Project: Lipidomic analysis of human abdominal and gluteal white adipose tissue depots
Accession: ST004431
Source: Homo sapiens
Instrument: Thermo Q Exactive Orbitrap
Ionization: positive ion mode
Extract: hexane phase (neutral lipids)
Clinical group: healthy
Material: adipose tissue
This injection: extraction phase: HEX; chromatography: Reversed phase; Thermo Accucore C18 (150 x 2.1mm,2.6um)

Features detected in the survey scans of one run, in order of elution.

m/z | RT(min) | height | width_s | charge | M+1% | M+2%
402.8251 | 27.64 | 1.9e5 | 405 | - | - | -
450.3587 | 27.64 | 1.2e5 | 267 | - | - | -
311.1049 | 27.64 | 7.7e4 | 19 | - | - | -
334.8374 | 27.69 | 9.4e4 | 164 | - | - | -
889.7700 | 27.69 | 8.2e4 | 14 | - | - | -
638.3101 | 27.69 | 7.6e4 | 97 | - | - | -
402.3583 | 27.69 | 7.5e4 | 16 | - | - | -
275.2586 | 27.73 | 1.9e5 | 510 | - | - | -
256.2639 | 27.73 | 1.8e5 | 541 | - | - | -
416.3548 | 27.73 | 7.6e4 | 72 | - | - | -
267.2323 | 27.77 | 1.1e5 | 411 | - | - | -
251.0006 | 27.82 | 3.0e5 | 502 | - | - | -
277.1287 | 27.82 | 2.5e5 | 568 | - | - | -
427.8472 | 27.82 | 1.7e5 | 454 | - | - | -
417.8184 | 27.82 | 8.8e4 | 46 | - | - | -
419.8151 | 27.82 | 8.2e4 | 65 | - | - | -
1101.0533 | 27.87 | 1.4e5 | 11 | - | - | -
1020.9908 | 27.87 | 1.2e5 | 22 | - | - | -
269.1751 | 27.87 | 8.2e4 | 76 | - | - | -
926.8179 | 27.87 | 6.3e4 | 16 | - | - | -
319.2847 | 27.91 | 1.1e5 | 419 | - | - | -
307.1907 | 27.91 | 7.9e4 | 38 | - | - | -
251.0472 | 27.96 | 7.6e5 | 507 | - | - | -
363.2533 | 27.96 | 1.5e5 | 464 | - | - | -
279.1804 | 27.96 | 1.0e5 | 416 | - | - | -
480.3693 | 27.96 | 6.9e4 | 19 | - | - | -
400.8282 | 28.05 | 2.0e5 | 411 | - | - | -
1075.0382 | 28.05 | 1.9e5 | 13 | - | - | -
313.0976 | 28.05 | 1.7e5 | 512 | - | - | -
601.5221 | 28.05 | 8.7e4 | 46 | - | - | -
432.3327 | 28.05 | 7.7e4 | 62 | - | - | -
391.2587 | 28.09 | 6.4e4 | 19 | - | - | -
359.8594 | 28.14 | 1.2e5 | 290 | - | - | -
448.3513 | 28.14 | 1.0e5 | 335 | - | - | -
267.1959 | 28.18 | 6.1e5 | 533 | - | - | -
916.7966 | 28.18 | 1.5e5 | 443 | - | - | -
332.8404 | 28.18 | 9.5e4 | 276 | - | - | -
740.6775 | 28.18 | 8.0e4 | 52 | - | - | -
933.7948 | 28.18 | 7.3e4 | 19 | - | - | -
612.1837 | 28.23 | 1.4e5 | 467 | - | - | -
